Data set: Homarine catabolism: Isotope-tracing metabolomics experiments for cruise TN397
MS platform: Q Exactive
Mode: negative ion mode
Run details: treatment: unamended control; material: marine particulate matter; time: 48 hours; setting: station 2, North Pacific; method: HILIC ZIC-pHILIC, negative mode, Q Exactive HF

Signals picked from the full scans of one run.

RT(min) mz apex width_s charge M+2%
16.73 118.926 4.2e4 14 - -
16.74 61.002 1.4e5 6 - -
16.76 61.027 8.8e4 13 - -
16.76 115.006 3.8e4 23 - -
16.77 135.944 1.3e5 45 - -
16.77 61.037 6.4e4 9 - -
16.79 138.066 1.9e5 11 - -
16.79 76.003 1.6e5 16 - -
16.79 157.011 5.8e4 51 - -
16.79 158.035 5.0e4 18 - -
16.79 215.010 3.9e4 16 - -
16.81 115.050 4.5e4 21 - -
16.82 68.024 5.6e4 41 - -
16.82 165.041 4.0e4 16 - -
16.84 87.044 2.3e5 34 - -
16.84 214.080 1.0e5 18 - -
16.84 164.082 6.2e4 12 - -
16.85 98.035 1.1e5 9 - -
16.85 99.055 5.2e4 10 - -
16.85 176.057 4.2e4 7 - -
16.87 107.037 5.8e4 18 - -
16.87 228.070 5.6e4 15 - -
16.87 176.082 5.6e4 10 - -
16.87 93.000 5.2e4 91 - -
16.87 155.035 4.6e4 11 - -
16.87 137.054 4.1e4 12 - -
16.87 180.077 3.8e4 18 - -
16.88 61.002 2.8e5 9 - -
16.88 76.987 2.8e5 11 - -
16.88 194.906 1.3e5 74 - -
16.88 93.020 4.3e4 29 - -
16.90 115.014 5.1e4 10 - -
16.90 207.953 4.8e4 35 - -
16.90 99.925 4.8e4 71 - -
16.90 141.030 4.2e4 10 - -
16.91 146.054 4.5e4 14 - -
16.94 98.955 6.2e4 4 - -
16.96 115.006 4.5e4 25 - -
16.96 211.912 3.8e4 10 - -
16.98 99.044 3.9e4 7 - -
17.01 135.019 4.4e4 18 - -
17.04 115.003 4.2e4 51 - -
17.05 61.017 3.9e5 5 - -
17.07 191.093 7.2e4 25 - -
17.08 214.081 9.3e4 6 - -
17.08 96.044 4.0e4 6 - -
17.10 113.035 1.5e5 25 - -
17.10 61.002 1.2e5 6 - -
17.10 114.933 6.8e4 7 - -
17.10 208.950 4.6e4 10 - -
17.12 134.894 2.3e5 9 - -
17.12 117.928 1.3e5 50 - -
17.12 78.918 1.3e5 11 - -
17.12 136.891 7.3e4 9 - -
17.12 169.051 5.1e4 78 - -
17.12 112.051 4.4e4 10 - -
17.13 90.009 3.6e5 65 - -
17.13 138.066 1.7e5 24 - -
17.13 149.962 6.2e4 107 - -
17.13 61.043 4.7e4 37 - -
17.13 199.062 4.3e4 8 - -
17.13 143.035 4.2e4 16 - -
17.13 200.057 4.0e4 19 - -
17.13 123.030 3.9e4 8 - -
17.15 114.055 4.9e4 8 - -
17.16 135.944 1.9e5 34 - -
17.16 61.037 4.5e4 14 - -
17.18 84.008 1.9e5 474 - -
17.18 174.078 6.6e4 14 - -
17.18 149.054 6.3e4 14 - -
17.18 203.093 6.1e4 45 - -
17.18 103.039 4.0e4 7 - -
17.19 133.984 1.3e5 103 - -
17.19 61.027 8.1e4 20 - -
17.19 172.957 4.3e4 9 - -
17.21 142.040 6.2e4 32 - -
17.21 119.035 5.1e4 35 - -
17.21 225.089 5.0e4 37 - -
17.21 199.170 3.9e4 8 - -
17.21 237.124 3.8e4 17 - -
17.22 165.019 8.1e4 12 - -
17.24 209.009 2.3e5 11 - -
17.24 115.014 5.6e4 49 - -
17.24 164.939 4.8e4 19 - -
17.24 80.024 4.1e4 6 - -
17.24 230.105 4.1e4 11 - -
17.25 192.972 8.9e4 23 - -
17.25 256.947 4.9e4 55 - -
17.27 183.067 6.5e4 13 - -
17.27 154.061 4.7e4 58 - -
17.27 165.041 4.4e4 24 - -
17.27 180.077 4.0e4 21 - -
17.28 137.071 3.8e4 10 - -
17.32 176.046 5.9e4 59 - -
17.32 112.051 4.9e4 6 - -
17.32 196.062 4.6e4 33 - -
17.33 115.050 4.7e4 100 - -
17.36 272.924 3.9e4 10 - -
17.39 61.002 2.5e5 6 - -
17.41 136.891 6.7e4 6 - -
17.41 204.089 6.1e4 31 - -
17.41 99.008 5.6e4 5 - -
17.41 148.062 5.4e4 31 - -
17.41 109.941 4.3e4 9 - -
17.42 194.905 1.6e5 14 - -
17.42 134.894 1.6e5 13 - -
17.42 135.019 4.1e4 5 - -
17.44 117.928 1.5e5 14 - -
17.45 99.925 5.7e4 13 - -
17.47 61.017 2.7e5 6 - -
17.47 118.926 5.0e4 11 - -
17.49 61.027 8.6e4 23 - -
17.50 123.038 4.3e4 6 - -
17.53 214.081 7.2e4 15 - -
17.53 228.089 5.5e4 21 - -
17.53 176.082 5.1e4 9 - -
17.53 99.055 4.6e4 22 - -
17.53 207.953 4.5e4 16 - -
17.55 119.024 1.4e5 81 - -
17.55 158.035 5.7e4 69 - -
17.55 117.020 4.7e4 6 - -
17.55 80.011 4.3e4 15 - -
17.56 93.020 5.1e4 17 - -
17.56 172.051 4.6e4 30 - -
17.56 117.091 4.3e4 69 - -
17.56 97.003 3.9e4 18 - -
17.56 143.071 3.9e4 16 - -
17.56 97.972 3.8e4 8 - -
17.58 176.057 5.2e4 6 - -
17.59 157.011 5.7e4 30 - -
17.59 61.004 5.1e4 7 - -
17.61 84.044 5.1e4 16 - -
17.62 155.045 4.5e4 16 - -
17.62 143.035 4.5e4 18 - -
17.64 162.078 7.0e4 73 - -
17.64 99.008 6.5e4 56 - -
17.64 61.043 5.4e4 29 - -
17.64 158.072 5.3e4 38 - -
17.64 83.993 4.2e4 24 - -
17.66 80.024 5.1e4 8 - -
17.66 108.044 4.3e4 24 - -
17.66 149.035 4.1e4 11 - -
17.69 149.046 2.4e5 6 - -
17.69 112.936 1.8e5 26 - -
17.69 116.034 7.9e4 14 - -
17.69 205.073 6.4e4 23 - -
17.69 96.044 5.2e4 52 - -
17.69 180.077 4.2e4 9 - -
17.70 93.008 3.2e5 67 - -
17.73 272.924 4.7e4 26 - -
17.76 61.002 3.4e5 6 - -
17.76 61.037 7.3e4 38 - -
17.78 93.000 4.9e4 96 - -
17.79 61.027 9.8e4 29 - -
17.79 208.950 6.2e4 67 - -
17.81 133.984 1.5e5 79 - -
17.82 135.019 4.0e4 32 - -
17.84 188.094 5.0e4 10 - -
17.84 123.030 4.8e4 22 - -
17.84 125.071 4.3e4 11 - -
17.84 141.066 4.0e4 8 - -
17.86 76.987 2.9e5 5 - -
17.86 110.043 1.3e5 47 - -
17.86 201.078 8.1e4 8 - -
17.86 161.083 7.9e4 8 - -
17.86 85.040 7.0e4 62 - -
17.86 119.035 5.7e4 37 - -
17.86 176.057 4.8e4 23 - -
17.86 80.024 4.6e4 7 - -
17.86 162.030 4.5e4 5 - -
17.86 115.003 4.3e4 20 - -
17.87 210.078 7.4e4 64 - -
17.87 225.089 6.1e4 11 - -
17.87 230.105 5.2e4 16 - -
17.87 122.071 3.9e4 10 - -
17.89 146.054 6.1e4 44 - -
17.90 61.017 3.9e5 7 - -
17.90 136.939 1.0e5 4 - -
17.90 93.020 4.1e4 12 - -
17.92 114.019 1.6e5 163 - -
17.92 135.067 8.7e4 19 - -
17.92 121.059 4.2e4 11 - -
17.92 172.070 4.0e4 17 - -
17.93 68.024 5.2e4 15 - -
17.95 61.006 6.9e4 6 - -
17.96 93.045 5.7e4 88 - -
17.98 214.081 1.0e5 20 - -
17.99 61.027 8.3e4 12 - -
18.01 61.002 3.0e5 4 - -
18.06 61.043 4.8e4 14 - -
18.07 200.094 6.6e4 132 - -
18.07 196.062 4.6e4 20 - -
18.07 61.009 4.2e4 10 - -
18.09 80.916 1.8e5 20 - -
18.09 100.985 1.2e5 212 - -
18.09 123.030 4.4e4 9 - -
18.10 61.027 9.6e4 12 - -
18.10 84.044 4.4e4 29 - -
18.10 188.094 4.2e4 8 - -
18.12 143.107 1.7e5 196 - -
18.13 96.019 5.4e4 9 - -
18.13 158.072 4.5e4 18 - -
18.18 108.044 4.9e4 30 - -
18.18 97.003 4.4e4 8 - -
18.20 205.160 5.0e4 49 - -
18.20 141.030 4.3e4 36 - -
18.21 256.947 5.1e4 20 - -
18.21 83.993 4.5e4 22 - -
18.21 199.074 4.0e4 6 - -
18.23 140.965 1.1e5 41 - -
18.23 149.054 5.7e4 59 - -
18.23 243.100 5.4e4 19 - -
18.23 121.059 5.3e4 39 - -
18.23 230.105 4.3e4 14 - -
18.23 165.041 4.1e4 13 - -
18.23 162.030 3.9e4 8 - -
18.23 132.039 3.9e4 16 - -
18.24 136.939 6.7e4 6 - -
18.27 94.963 6.7e4 51 - -
18.29 207.953 4.6e4 62 - -
18.29 164.065 4.3e4 14 - -
18.30 100.039 1.3e5 77 - -
18.30 185.083 6.0e4 36 - -
18.30 115.006 4.5e4 19 - -
18.30 211.912 4.4e4 5 - -
18.32 61.002 3.7e5 5 - -
18.32 134.894 5.2e4 35 - -
18.32 93.028 5.2e4 26 - -
18.33 158.035 4.3e4 15 - -
18.35 135.038 4.3e4 14 - -
18.37 117.020 9.1e4 18 - -
18.37 93.045 6.0e4 32 - -
18.38 134.981 1.7e5 125 - -
18.38 149.035 3.9e4 18 - -
18.38 137.071 3.9e4 12 - -
18.40 61.027 9.2e4 30 - -
18.40 61.037 5.7e4 11 - -
18.44 112.003 4.3e4 13 - -
18.46 137.035 1.7e5 121 - -
18.46 164.939 5.2e4 84 - -
18.46 109.941 4.5e4 22 - -
18.46 188.954 4.2e4 63 - -
18.46 103.039 3.8e4 6 - -
18.47 87.044 2.5e5 108 - -
18.47 84.044 4.7e4 11 - -
18.49 169.051 5.4e4 20 - -
18.49 158.072 4.6e4 5 - -
18.49 172.051 4.5e4 21 - -
18.49 218.068 4.0e4 4 - -
18.49 227.058 3.9e4 19 - -
18.49 147.056 3.8e4 38 - -
18.50 149.962 5.5e4 20 - -
18.54 176.057 4.5e4 8 - -
18.54 272.924 4.3e4 13 - -
18.55 141.030 4.9e4 24 - -
18.58 61.043 4.7e4 37 - -
18.60 196.062 4.7e4 27 - -
18.60 93.019 4.0e4 9 - -
18.61 61.002 2.2e5 11 - -
18.61 158.072 5.2e4 10 - -
18.61 61.008 4.7e4 12 - -
18.63 165.041 4.3e4 9 - -
18.66 188.094 4.1e4 9 - -
18.67 113.035 1.5e5 82 - -
18.67 125.071 4.4e4 45 - -
18.69 176.046 4.4e4 32 - -
18.71 108.056 1.3e5 47 - -
18.71 117.045 6.1e4 110 - -
18.71 80.024 5.3e4 58 - -
18.71 243.100 5.3e4 10 - -
18.71 123.030 4.9e4 15 - -
18.71 148.062 4.6e4 19 - -
18.71 99.055 3.8e4 12 - -
18.72 213.074 8.8e4 9 - -
18.72 61.037 5.1e4 7 - -
18.74 112.014 5.8e4 19 - -
18.74 199.062 5.0e4 10 - -
18.75 87.044 2.1e5 6 - -
18.75 155.036 4.9e4 40 - -
18.75 97.003 4.5e4 27 - -
18.75 169.051 4.4e4 5 - -
18.77 177.041 6.6e4 7 - -
18.78 146.072 1.4e5 66 - -
18.78 149.035 4.5e4 12 - -
18.80 180.077 5.2e4 7 - -
18.80 84.044 3.9e4 20 - -
18.81 61.002 2.5e5 5 - -
18.81 61.036 1.1e5 21 - -
18.81 172.051 5.1e4 33 - -
18.83 78.958 1.3e5 15 - -
18.83 260.861 6.8e4 13 - -
18.83 171.138 6.5e4 82 - -
18.83 146.920 5.6e4 6 - -
18.83 318.852 3.9e4 10 - -
18.83 260.874 3.8e4 7 - -
18.85 143.107 1.9e5 48 - -
18.85 138.931 1.7e5 10 - -
18.85 85.040 5.8e4 38 - -
18.86 115.003 4.3e4 10 - -
18.89 146.054 6.7e4 78 - -
18.89 180.077 4.8e4 19 - -
18.89 190.062 4.5e4 12 - -
18.89 229.084 4.0e4 8 - -
18.91 155.036 4.6e4 12 - -
18.91 149.035 4.4e4 6 - -
18.92 164.082 9.5e4 7 - -
18.92 183.067 6.4e4 26 - -
18.92 143.035 6.1e4 64 - -
18.92 176.082 5.8e4 50 - -
18.92 103.039 4.7e4 40 - -
18.92 167.057 4.3e4 12 - -
18.94 214.080 8.9e4 19 - -
18.94 210.078 6.7e4 17 - -
18.94 159.030 5.9e4 33 - -
18.94 115.006 5.6e4 37 - -
18.94 126.019 4.2e4 7 - -
18.95 85.040 5.6e4 8 - -
18.97 158.072 5.9e4 86 - -
18.97 123.067 5.2e4 12 - -
18.97 148.062 4.9e4 21 - -
18.98 117.020 7.2e4 17 - -
18.98 93.020 3.9e4 20 - -
19.00 145.097 9.9e4 18 - -
19.00 61.998 9.6e4 13 - -
19.00 61.037 5.4e4 15 - -
19.00 84.044 4.7e4 8 - -
19.00 80.024 4.6e4 18 - -
19.02 61.002 2.2e5 5 - -
19.02 68.024 4.8e4 14 - -
19.03 108.044 5.6e4 33 - -
19.03 199.073 4.7e4 30 - -
19.03 93.028 4.3e4 13 - -
19.03 99.055 4.1e4 11 - -
19.05 207.953 4.6e4 6 - -
19.09 141.030 4.8e4 16 - -
19.12 61.115 2.7e5 14 - -
19.12 85.003 5.8e4 137 - -
19.14 123.019 1.1e5 104 - -
19.14 61.027 8.7e4 12 - -
19.14 162.078 6.3e4 34 - -
19.14 157.011 6.3e4 43 - -
19.14 96.044 5.7e4 14 - -
19.14 123.030 5.5e4 29 - -
19.17 115.050 6.1e4 20 - -
19.17 96.019 5.9e4 36 - -
19.17 208.950 5.4e4 57 - -
19.17 117.091 5.0e4 11 - -
19.19 147.056 4.9e4 11 - -
19.19 168.077 4.1e4 20 - -
19.20 100.985 1.2e5 81 - -
19.20 122.024 3.9e4 6 - -
19.22 112.014 6.2e4 28 - -
19.22 61.008 4.5e4 9 - -
19.23 156.942 6.9e4 90 - -
19.23 93.028 5.9e4 15 - -
19.23 188.954 5.0e4 32 - -
19.25 194.906 4.5e4 18 - -
19.26 61.027 9.2e4 12 - -
19.26 61.004 6.9e4 12 - -
19.26 256.947 4.8e4 26 - -
19.26 143.071 4.2e4 17 - -
19.28 214.082 1.0e5 9 - -
19.28 134.894 5.3e4 9 - -
19.29 61.115 2.4e5 7 - -
19.29 176.046 4.9e4 29 - -
19.31 146.046 5.7e4 18 - -
19.31 61.043 4.9e4 18 - -
19.32 88.039 4.4e4 10 - -
19.34 85.040 5.6e4 38 - -
19.34 96.044 5.3e4 40 - -
19.34 147.056 5.2e4 10 - -
19.34 210.078 4.8e4 12 - -
19.36 148.062 4.5e4 12 - -
19.36 199.062 4.3e4 22 - -
19.36 112.051 4.2e4 7 - -
19.37 119.035 4.0e4 6 - -
19.37 112.003 3.9e4 19 - -
19.40 119.024 2.0e5 76 - -
19.40 180.077 4.6e4 19 - -
19.40 241.085 4.3e4 6 - -
19.42 171.067 3.0e5 279 - -
19.42 144.056 1.7e5 54 - -
19.42 214.080 8.3e4 19 - -
19.42 174.078 7.1e4 94 - -
19.42 162.030 5.1e4 13 - -
19.42 272.924 4.3e4 6 - -
19.43 134.981 1.6e5 30 - -
19.43 196.063 6.1e4 24 - -
19.43 176.057 4.8e4 42 - -
19.43 93.020 4.4e4 20 - -
19.43 207.088 4.1e4 20 - -
19.43 228.070 3.9e4 8 - -
19.45 93.045 7.6e4 9 - -
19.45 225.089 6.2e4 64 - -
19.45 96.019 5.7e4 8 - -
19.45 82.960 5.5e4 40 - -
19.46 68.024 5.1e4 7 - -
19.46 103.039 4.7e4 32 - -
19.46 226.868 4.1e4 9 - -
19.46 185.046 3.9e4 9 - -
